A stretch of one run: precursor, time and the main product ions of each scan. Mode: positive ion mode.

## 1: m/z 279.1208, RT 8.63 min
191.1054 11
219.0989 4
233.1144 5
279.1209 100

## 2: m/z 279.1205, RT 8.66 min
191.1047 17
233.1156 5
279.1205 100

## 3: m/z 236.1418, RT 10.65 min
85.0644 6
96.0213 5
123.1171 9
124.1115 4
136.0525 64
138.0495 13
142.1229 100
143.1268 7
236.1414 35

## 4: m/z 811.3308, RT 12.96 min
409.1631 100
410.1664 24
411.1692 3
425.1376 16
425.1573 31
426.1431 4
426.1610 8

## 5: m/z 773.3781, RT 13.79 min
71.0492 5
83.0491 7
101.0598 2
119.0494 3
175.0157 78
176.0190 6
227.0471 4
231.0784 3
275.0679 4
331.1306 78
332.1340 13
387.1931 100
388.1967 20
389.1993 3

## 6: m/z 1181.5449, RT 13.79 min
409.1753 100
410.1786 21
411.1809 3
795.3610 12
796.3644 5

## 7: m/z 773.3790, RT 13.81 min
71.0491 5
83.0492 8
101.0598 2
175.0157 78
176.0192 5
227.0468 4
231.0783 3
275.0684 4
331.1310 78
332.1346 13
387.1937 100
388.1971 20
389.1995 3

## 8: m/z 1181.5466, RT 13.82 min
409.1751 100
410.1786 20
411.1810 3
795.3605 12
796.3639 5

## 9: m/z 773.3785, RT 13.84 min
71.0491 6
83.0495 9
101.0599 3
175.0157 81
176.0192 5
227.0471 3
231.0782 3
275.0688 4
331.1309 80
332.1340 13
333.1351 2
387.1935 100
388.1968 20
389.1994 3

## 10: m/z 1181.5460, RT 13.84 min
409.1749 100
410.1783 21
411.1812 3
795.3599 13
796.3642 5

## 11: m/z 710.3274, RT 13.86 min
81.0698 5
123.1170 6
155.0314 13
277.1415 21
278.1436 4
324.1418 100
325.1458 17
326.1466 3
409.1752 28
410.1785 7

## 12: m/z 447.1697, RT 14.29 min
83.0492 16
91.0542 3
147.1166 3
259.0126 5
335.0447 14
391.1067 100
392.1107 18
393.1112 2
447.1692 19

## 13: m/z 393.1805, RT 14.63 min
119.0490 7
123.0417 4
257.0779 13
391.2454 4
393.1805 100

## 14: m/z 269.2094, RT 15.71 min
85.1017 4
95.0854 4
113.0964 13
269.2096 100

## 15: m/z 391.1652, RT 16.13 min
335.1024 23
391.1645 100

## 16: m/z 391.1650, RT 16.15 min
120.9657 2
279.0390 2
335.1021 19
336.1054 5
389.2645 1
391.1650 100

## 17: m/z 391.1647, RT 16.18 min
120.9661 2
279.0401 2
335.1022 23
336.1057 5
391.1650 100

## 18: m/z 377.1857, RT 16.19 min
309.1227 34
310.1263 4
375.2505 5
377.1855 100

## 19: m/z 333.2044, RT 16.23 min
277.1401 3
333.2039 100

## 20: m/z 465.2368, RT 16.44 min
119.0489 7
221.1173 11
409.1745 4
465.2373 100

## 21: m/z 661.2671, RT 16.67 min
661.2670 100

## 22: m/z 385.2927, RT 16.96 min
147.1180 1
313.2340 2
385.2923 100

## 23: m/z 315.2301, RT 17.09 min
299.1651 4
315.2309 100

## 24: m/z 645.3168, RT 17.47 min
361.1551 5
545.2277 5
573.2230 6
645.3169 100

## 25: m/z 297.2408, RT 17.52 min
109.1014 3
297.2408 100

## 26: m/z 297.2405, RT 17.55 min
109.1016 2
297.2405 100

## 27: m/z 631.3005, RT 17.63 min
361.1535 4
531.2119 8
559.2067 5
561.2141 4
631.3005 100

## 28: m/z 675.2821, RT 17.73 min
83.0495 1
109.1013 1
181.0266 2
409.1753 1
675.2827 100

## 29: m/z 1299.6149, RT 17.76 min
455.1358 30
456.1388 6
605.2400 25
606.2427 7
633.3077 4
661.3026 100
662.3061 34
663.3084 8

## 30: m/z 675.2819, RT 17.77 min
83.0492 1
109.1016 1
181.0262 2
409.1745 1
471.1307 4
673.2635 1
675.2823 100

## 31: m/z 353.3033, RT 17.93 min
353.3033 100

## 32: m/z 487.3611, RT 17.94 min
277.1409 21
278.1440 4
459.2708 4
487.3608 100

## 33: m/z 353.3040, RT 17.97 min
353.3030 100

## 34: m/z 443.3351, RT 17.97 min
443.3344 100

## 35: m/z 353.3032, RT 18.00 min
353.3033 100

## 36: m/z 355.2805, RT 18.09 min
353.3025 10
355.2826 100

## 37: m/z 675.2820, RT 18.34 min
149.0961 2
349.2114 20
350.2145 3
673.3030 8
675.2820 100

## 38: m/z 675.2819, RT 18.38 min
149.0962 4
349.2117 37
350.2154 7
673.3032 4
675.2818 100

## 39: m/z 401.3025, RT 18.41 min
399.3083 44
401.3029 100

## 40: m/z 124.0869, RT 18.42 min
122.0963 32
124.0870 100

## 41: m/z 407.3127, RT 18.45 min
291.2294 8
405.2051 5
405.2979 6
405.3342 17
407.3141 100

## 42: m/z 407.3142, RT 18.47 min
405.3351 10
407.3139 100

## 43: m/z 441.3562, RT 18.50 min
441.3555 100

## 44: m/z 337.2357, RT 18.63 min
337.2354 100
337.2717 55
337.3097 4

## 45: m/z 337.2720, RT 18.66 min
337.2124 2
337.2354 14
337.2720 100

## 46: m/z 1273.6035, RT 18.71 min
83.0491 3
147.1171 6
239.0471 9
295.1096 3
337.0239 57
338.0274 7
393.0865 40
394.0901 6
413.0550 2
469.1177 15
470.1209 3
525.1802 40
526.1837 11
581.2428 48
582.2462 15
583.2487 3
637.3055 100
638.3088 41
639.3123 9
1273.6033 13

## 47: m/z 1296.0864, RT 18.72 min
659.2875 100
659.7889 2
660.2909 38
661.2943 8
977.4374 18
977.9387 21
978.4407 14
978.9415 5

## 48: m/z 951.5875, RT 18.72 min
83.0491 14
91.0544 2
141.0699 3
147.1170 12
151.0156 3
163.0159 6
169.0764 2
175.0156 6
227.0471 5
239.0471 6
265.2534 3
297.2791 9
337.0239 34
338.0275 3
393.0865 6
469.1173 2
525.1804 6
581.2427 50
582.2462 10
637.3055 100
638.3092 25
639.3121 3

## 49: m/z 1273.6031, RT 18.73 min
83.0492 3
147.1171 7
227.0471 2
239.0472 10
295.1099 4
337.0241 65
338.0277 7
393.0867 48
394.0902 8
413.0556 2
469.1179 17
470.1212 4
525.1806 46
526.1840 13
527.1869 3
581.2431 54
582.2466 17
583.2495 3
637.3062 100
638.3093 46
639.3126 10
1273.6041 15

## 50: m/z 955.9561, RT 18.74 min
83.0492 9
141.0703 3
147.1171 11
163.0158 5
169.0764 2
175.0157 4
227.0471 5
239.0472 7
260.9929 2
337.0240 49
338.0273 6
393.0865 12
394.0907 2
469.1176 5
525.1801 7
526.1840 2
581.2427 34
582.2460 11
583.2488 2
637.3051 100
638.3088 37
639.3116 9

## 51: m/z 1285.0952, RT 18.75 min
147.1172 4
239.0471 5
337.0241 34
338.0280 4
393.0865 26
394.0902 4
469.1176 10
470.1204 2
525.1807 33
526.1837 9
581.2431 44
582.2467 14
583.2496 3
637.3055 70
638.3088 27
639.3112 6
659.2877 100
660.2908 35
661.2941 8
1273.6034 18
1274.6077 12
1275.6096 5

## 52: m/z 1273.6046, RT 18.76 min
83.0493 3
147.1171 7
227.0470 2
239.0473 10
295.1099 4
337.0241 62
338.0276 7
393.0867 44
394.0901 7
413.0553 2
469.1180 16
470.1216 4
525.1804 44
526.1839 12
527.1868 2
581.2430 51
582.2465 16
583.2491 3
637.3062 100
638.3096 44
639.3126 9
1273.6040 14

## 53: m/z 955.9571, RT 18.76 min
83.0491 9
141.0703 2
147.1171 11
163.0159 4
175.0157 4
227.0473 4
239.0472 7
337.0239 46
338.0273 6
393.0865 12
394.0899 2
469.1181 4
525.1801 7
581.2431 33
582.2464 10
637.3056 100
638.3091 36
639.3124 8

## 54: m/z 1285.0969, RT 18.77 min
147.1168 5
239.0471 5
337.0239 33
338.0277 4
393.0865 27
394.0898 4
469.1175 9
470.1212 2
525.1802 32
526.1837 9
581.2429 44
582.2465 15
583.2489 3
637.3058 74
638.3088 25
639.3120 6
659.2877 100
660.2910 36
661.2936 7
1273.6038 17
1274.6072 13
1275.6104 5

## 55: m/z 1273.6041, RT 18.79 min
83.0492 2
147.1171 6
239.0471 8
295.1097 3
337.0240 51
338.0276 6
393.0866 36
394.0899 6
469.1177 13
470.1216 3
525.1805 36
526.1837 10
581.2429 42
582.2463 13
583.2495 3
637.3054 100
638.3088 36
639.3124 8
1273.6028 12

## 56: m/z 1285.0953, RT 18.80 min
147.1174 4
239.0471 5
337.0240 32
338.0269 4
393.0864 25
394.0894 4
469.1177 9
525.1797 32
526.1827 9
581.2427 44
582.2460 13
583.2490 3
637.3057 70
638.3093 24
639.3118 5
643.2921 5
659.2873 100
660.2908 35
661.2931 8
1273.6024 15
1274.6063 12
1275.6095 5

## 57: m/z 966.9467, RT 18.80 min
83.0493 8
141.0697 2
147.1171 8
163.0157 4
175.0160 3
227.0467 3
239.0471 5
337.0237 38
338.0271 5
393.0862 10
469.1177 4
525.1793 6
581.2429 28
582.2464 10
583.2491 2
637.3054 83
638.3084 31
639.3115 7
659.2874 100
660.2908 37
661.2934 8

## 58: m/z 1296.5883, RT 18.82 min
659.2870 100
659.7891 3
660.2905 37
661.2938 8
977.4362 21
977.9380 23
978.4402 14
978.9413 6
979.4429 2
1296.5883 11

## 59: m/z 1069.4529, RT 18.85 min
226.9518 5
433.1537 100
433.3313 3
434.1576 30
435.1599 4
436.2650 3
659.2858 48
660.2901 16
661.2925 3

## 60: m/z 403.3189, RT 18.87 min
401.3039 5
403.3186 100

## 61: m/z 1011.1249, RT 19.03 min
681.4131 100
681.9148 7
682.4161 48
683.4195 11

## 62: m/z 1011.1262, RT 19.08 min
109.1012 2
681.4122 100
681.9142 6
682.4160 45
683.4189 11

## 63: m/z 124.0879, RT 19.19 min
122.0968 38
124.0870 100

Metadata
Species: Pseudo-nitzschia multistriata
Mass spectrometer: Bruker Daltonics maXis series
Medium: artificial sea water
Material: cell pellet endo-metabolites
Project: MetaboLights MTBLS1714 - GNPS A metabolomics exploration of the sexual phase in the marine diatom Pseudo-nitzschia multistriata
